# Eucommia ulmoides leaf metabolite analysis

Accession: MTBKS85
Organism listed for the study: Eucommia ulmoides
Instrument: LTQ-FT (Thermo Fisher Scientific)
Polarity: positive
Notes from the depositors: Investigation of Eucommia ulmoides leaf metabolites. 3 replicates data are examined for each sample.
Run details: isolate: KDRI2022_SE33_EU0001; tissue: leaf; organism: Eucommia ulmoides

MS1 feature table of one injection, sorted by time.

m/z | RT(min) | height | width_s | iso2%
1360.514 | 16.27 | 1.5e5 | 14 | -
201.746 | 16.27 | 1.4e5 | 16 | -
201.741 | 16.27 | 1.3e5 | 16 | -
1310.162 | 16.27 | 1.2e5 | 16 | -
907.790 | 16.27 | 1.1e5 | 16 | -
453.672 | 16.27 | 9.6e4 | 10 | -
1058.323 | 16.27 | 9.5e4 | 16 | -
907.373 | 16.27 | 8.4e4 | 18 | -
1209.415 | 16.27 | 8.2e4 | 18 | -
1436.544 | 16.27 | 8.2e4 | 16 | -
605.244 | 16.30 | 7.8e5 | 14 | 63
303.124 | 16.30 | 3.0e5 | 12 | 46
907.322 | 16.30 | 1.9e5 | 27 | -
303.108 | 16.30 | 1.5e5 | 16 | -
907.825 | 16.30 | 8.8e4 | 20 | -
1360.766 | 16.30 | 8.6e4 | 12 | -
201.747 | 16.37 | 9.4e4 | 12 | -
605.254 | 16.40 | 1.4e5 | 18 | -
376.039 | 16.40 | 9.3e4 | 10 | -
643.178 | 16.43 | 9.0e4 | 37 | -
810.417 | 16.47 | 9.1e4 | 108 | -
781.289 | 16.50 | 2.0e5 | 12 | -
501.158 | 16.56 | 8.1e4 | 8 | -
376.038 | 16.60 | 1.1e5 | 7 | -
867.215 | 16.84 | 1.4e5 | 12 | 15
376.038 | 17.08 | 1.2e5 | 31 | -
335.170 | 17.14 | 9.0e4 | 10 | -
451.179 | 17.19 | 1.4e5 | 8 | -
376.038 | 17.27 | 1.1e5 | 11 | 2
376.038 | 17.45 | 1.2e5 | 8 | -
383.131 | 17.55 | 9.5e4 | 14 | -
378.176 | 17.61 | 9.0e4 | 25 | -
357.152 | 17.64 | 1.4e5 | 12 | -
335.170 | 17.67 | 1.5e5 | 18 | -
595.144 | 17.71 | 1.2e5 | 11 | 5
376.038 | 17.76 | 1.3e5 | 19 | 88
392.155 | 17.79 | 3.5e5 | 8 | 5
771.234 | 17.83 | 3.5e5 | 22 | 9
768.226 | 17.83 | 1.5e5 | 15 | -
581.163 | 17.83 | 1.5e5 | 9 | -
397.100 | 17.83 | 1.2e5 | 36 | -
392.145 | 17.83 | 1.1e5 | 36 | -
955.288 | 17.83 | 9.9e4 | 15 | -
771.193 | 17.83 | 8.5e4 | 14 | -
1142.347 | 17.83 | 8.0e4 | 18 | -
766.279 | 17.87 | 9.4e4 | 34 | 9
376.132 | 17.96 | 8.0e4 | 12 | -
749.250 | 18.00 | 1.2e7 | 21 | 6
374.626 | 18.00 | 8.6e5 | 13 | -
392.156 | 18.00 | 8.5e5 | 29 | 1
374.630 | 18.00 | 2.5e5 | 13 | -
249.755 | 18.00 | 2.2e5 | 10 | -
376.040 | 18.00 | 1.5e5 | 10 | -
376.132 | 18.00 | 1.3e5 | 26 | -
249.751 | 18.00 | 1.2e5 | 10 | -
398.116 | 18.00 | 1.1e5 | 21 | -
213.077 | 18.00 | 8.5e4 | 10 | -
749.215 | 18.09 | 1.2e6 | 26 | 11
374.622 | 18.09 | 2.4e5 | 26 | -
374.616 | 18.09 | 2.3e5 | 26 | -
375.117 | 18.09 | 1.2e5 | 26 | -
249.747 | 18.09 | 8.6e4 | 31 | -
749.236 | 18.13 | 9.7e5 | 31 | 12
537.182 | 18.13 | 1.1e5 | 26 | -
249.745 | 18.13 | 9.1e4 | 23 | -
397.111 | 18.26 | 5.4e5 | 13 | -
768.225 | 18.26 | 1.1e5 | 12 | -
581.163 | 18.30 | 1.1e5 | 13 | -
709.292 | 18.30 | 9.6e4 | 9 | -
392.157 | 18.34 | 3.8e5 | 8 | -
376.038 | 18.34 | 1.3e5 | 33 | -
746.236 | 18.34 | 1.2e5 | 19 | 10
751.192 | 18.34 | 9.7e4 | 21 | -
319.136 | 18.39 | 3.1e5 | 12 | 2
314.181 | 18.39 | 1.2e5 | 11 | -
319.129 | 18.39 | 7.9e4 | 14 | -
810.918 | 18.75 | 8.6e4 | 212 | -
774.268 | 18.85 | 1.4e5 | 15 | 7
625.211 | 18.85 | 1.3e5 | 20 | 6
779.223 | 18.85 | 9.2e4 | 20 | 9
376.038 | 18.88 | 1.4e5 | 15 | -
406.135 | 19.01 | 1.1e5 | 15 | -
394.171 | 19.01 | 9.2e4 | 7 | -
411.090 | 19.06 | 1.7e5 | 19 | -
399.126 | 19.06 | 1.6e5 | 10 | -
376.038 | 19.16 | 1.4e5 | 19 | -
453.139 | 19.19 | 8.5e4 | 15 | -
595.145 | 19.29 | 8.3e4 | 17 | 6
517.155 | 19.39 | 8.3e4 | 12 | -
376.038 | 19.65 | 1.3e5 | 9 | -
376.038 | 19.77 | 1.3e5 | 7 | -
465.195 | 19.82 | 5.4e5 | 13 | 2
460.239 | 19.90 | 3.7e5 | 12 | -
465.180 | 19.90 | 9.0e4 | 13 | -
443.213 | 19.90 | 8.7e4 | 12 | -
536.144 | 20.00 | 3.9e5 | 13 | 6
726.225 | 20.00 | 1.7e5 | 10 | 7
709.198 | 20.00 | 1.5e5 | 21 | 6
610.285 | 20.00 | 8.9e4 | 214 | -
376.038 | 20.03 | 1.4e5 | 12 | -
731.180 | 20.03 | 1.0e5 | 19 | -
427.218 | 20.03 | 8.9e4 | 10 | -
449.200 | 20.03 | 7.8e4 | 7 | -
355.103 | 20.30 | 1.2e5 | 9 | -
709.198 | 20.58 | 3.6e5 | 25 | 6
731.167 | 20.58 | 8.4e4 | 25 | -
731.180 | 20.61 | 5.2e5 | 25 | 11
726.225 | 20.61 | 4.6e5 | 25 | 1
731.145 | 20.61 | 1.3e5 | 25 | -
726.190 | 20.61 | 1.0e5 | 25 | -
235.181 | 20.74 | 8.4e4 | 22 | -
411.126 | 20.82 | 8.9e4 | 6 | -
376.038 | 20.87 | 1.6e5 | 21 | -
411.126 | 20.98 | 2.7e5 | 12 | 2
406.171 | 20.98 | 1.8e5 | 13 | -
883.210 | 21.24 | 2.4e5 | 18 | 12
905.258 | 21.24 | 8.9e4 | 11 | 13
450.161 | 21.45 | 2.7e5 | 15 | -
455.116 | 21.45 | 2.1e5 | 14 | -
759.199 | 21.53 | 4.8e5 | 14 | 12
376.038 | 21.53 | 1.4e5 | 13 | -
759.161 | 21.53 | 1.0e5 | 14 | 6
759.185 | 21.53 | 8.9e4 | 14 | 9
781.181 | 21.53 | 8.5e4 | 14 | 11
709.199 | 21.57 | 2.0e5 | 21 | 6
591.183 | 21.57 | 1.7e5 | 15 | -
378.035 | 21.69 | 1.3e5 | 114 | 34
601.132 | 21.69 | 1.1e5 | 27 | -
235.181 | 21.69 | 1.0e5 | 21 | -
579.150 | 21.72 | 1.8e6 | 27 | 6
580.131 | 21.72 | 8.2e4 | 27 | -
1157.294 | 21.89 | 1.6e5 | 24 | 25
289.576 | 21.89 | 7.9e4 | 21 | -
579.128 | 21.96 | 3.4e5 | 27 | -
579.141 | 21.96 | 1.8e5 | 27 | 8
1174.321 | 21.96 | 1.6e5 | 24 | 26
598.124 | 21.96 | 9.1e4 | 24 | -
378.035 | 22.01 | 1.0e5 | 9 | -
556.297 | 22.01 | 9.3e4 | 10 | -
561.252 | 22.01 | 8.2e4 | 10 | -
376.038 | 22.19 | 1.3e5 | 24 | -
883.210 | 22.19 | 1.1e5 | 27 | -
1155.278 | 22.19 | 1.1e5 | 30 | -
661.271 | 22.44 | 1.7e6 | 11 | 5
353.121 | 22.44 | 9.3e5 | 15 | 2
348.167 | 22.44 | 6.6e5 | 8 | -
683.253 | 22.44 | 6.6e5 | 11 | 6
661.243 | 22.44 | 2.6e5 | 11 | 3
661.260 | 22.44 | 2.4e5 | 11 | -
376.040 | 22.44 | 1.3e5 | 11 | -
515.179 | 22.44 | 1.1e5 | 11 | -
330.638 | 22.44 | 9.9e4 | 8 | -
313.128 | 22.44 | 8.8e4 | 11 | -
353.112 | 22.47 | 1.9e5 | 15 | -
587.295 | 22.47 | 1.5e5 | 13 | -
353.118 | 22.47 | 1.5e5 | 15 | 11
354.124 | 22.47 | 1.3e5 | 13 | -
348.157 | 22.47 | 1.2e5 | 15 | -
683.222 | 22.47 | 1.1e5 | 11 | -
810.417 | 22.47 | 8.5e4 | 78 | -
330.635 | 22.47 | 8.5e4 | 11 | -
683.241 | 22.47 | 8.2e4 | 11 | -
348.165 | 22.50 | 6.6e5 | 15 | -
376.038 | 22.53 | 1.4e5 | 16 | -
845.200 | 22.70 | 8.6e5 | 16 | 14
845.151 | 22.70 | 1.9e5 | 15 | 14
360.129 | 22.70 | 1.9e5 | 10 | -
867.182 | 22.70 | 1.5e5 | 16 | 11
846.186 | 22.70 | 7.9e4 | 15 | -
411.199 | 22.73 | 1.1e5 | 11 | -
365.085 | 22.81 | 1.1e5 | 18 | -
235.181 | 22.87 | 7.8e4 | 7 | -
773.215 | 22.93 | 2.3e5 | 14 | 11
783.233 | 22.97 | 2.2e5 | 12 | 8
725.230 | 22.97 | 1.0e5 | 12 | -
778.264 | 22.97 | 8.8e4 | 10 | -
778.278 | 23.00 | 3.5e5 | 12 | 7
627.157 | 23.10 | 3.1e5 | 11 | -
235.181 | 23.13 | 8.9e4 | 27 | -
579.150 | 23.16 | 8.7e5 | 19 | 5
376.038 | 23.16 | 1.8e5 | 21 | -
349.090 | 23.16 | 1.2e5 | 13 | -
344.134 | 23.19 | 1.6e5 | 11 | -
395.131 | 23.19 | 1.4e5 | 7 | -
579.127 | 23.19 | 1.3e5 | 19 | 4
579.141 | 23.19 | 8.9e4 | 19 | 6
845.200 | 23.22 | 1.5e5 | 15 | 15
395.132 | 23.32 | 5.8e5 | 14 | 2
716.277 | 23.32 | 1.4e5 | 10 | 9
767.275 | 23.35 | 7.8e5 | 12 | 11
762.319 | 23.35 | 2.1e5 | 12 | 10
767.235 | 23.38 | 1.6e5 | 12 | 10
767.260 | 23.38 | 1.3e5 | 9 | 14
745.293 | 23.38 | 1.1e5 | 12 | 9
395.121 | 23.38 | 1.1e5 | 17 | -
390.176 | 23.41 | 4.1e5 | 16 | 1
390.166 | 23.41 | 9.8e4 | 12 | -
439.158 | 23.47 | 9.7e4 | 14 | -
867.199 | 23.59 | 2.5e5 | 25 | 12
376.038 | 23.59 | 1.4e5 | 9 | -
